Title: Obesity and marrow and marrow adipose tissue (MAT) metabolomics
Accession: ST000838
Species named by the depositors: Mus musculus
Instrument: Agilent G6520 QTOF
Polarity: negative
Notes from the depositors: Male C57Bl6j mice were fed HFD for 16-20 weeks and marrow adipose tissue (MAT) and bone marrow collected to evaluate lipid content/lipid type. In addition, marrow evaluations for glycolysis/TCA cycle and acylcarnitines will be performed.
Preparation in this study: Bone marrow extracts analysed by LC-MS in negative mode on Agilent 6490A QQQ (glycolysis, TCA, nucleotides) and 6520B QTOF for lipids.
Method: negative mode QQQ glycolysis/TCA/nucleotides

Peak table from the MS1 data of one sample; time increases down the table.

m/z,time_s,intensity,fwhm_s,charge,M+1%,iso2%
785.588,116,2.0e3,14,1,53,-
675.495,116,1.9e3,6,-,-,-
769.568,116,1.9e3,9,-,-,-
693.497,116,1.8e3,11,-,-,-
860.616,116,1.8e3,13,1,62,-
715.546,116,1.7e3,15,-,-,-
730.501,116,1.6e3,5,-,-,-
242.177,117,5.2e3,13,1,20,-
838.564,117,4.3e3,12,1,55,-
393.270,117,3.6e3,15,-,-,-
673.499,117,3.0e3,10,-,-,-
828.581,117,3.0e3,20,1,57,-
815.573,117,2.8e3,11,-,-,-
832.595,117,2.5e3,13,-,-,-
808.572,117,2.4e3,11,-,-,-
675.486,117,2.2e3,10,-,-,-
781.555,117,2.1e3,12,-,-,-
297.049,117,1.8e3,18,-,-,-
831.609,117,1.8e3,11,-,-,-
751.527,117,1.8e3,15,-,-,-
769.557,117,1.7e3,18,-,-,-
645.495,117,1.7e3,13,-,-,-
836.559,117,1.7e3,8,-,-,-
211.092,117,1.6e3,18,-,-,-
725.517,118,5.6e3,12,-,-,-
726.540,118,5.4e3,12,-,-,-
723.505,118,4.2e3,14,-,-,-
758.565,118,4.1e3,13,-,-,-
871.663,118,3.8e3,7,1,58,-
421.226,118,3.6e3,14,-,-,-
701.556,118,3.2e3,14,-,-,-
767.549,118,3.2e3,12,-,-,-
628.542,118,3.0e3,24,-,-,-
706.638,118,2.9e3,11,1,53,-
653.490,118,2.9e3,11,-,-,-
235.170,118,2.8e3,16,-,-,-
724.538,118,2.8e3,15,-,-,-
227.202,118,2.6e3,13,-,-,-
303.232,118,2.3e3,17,-,-,-
419.351,118,2.3e3,12,-,-,-
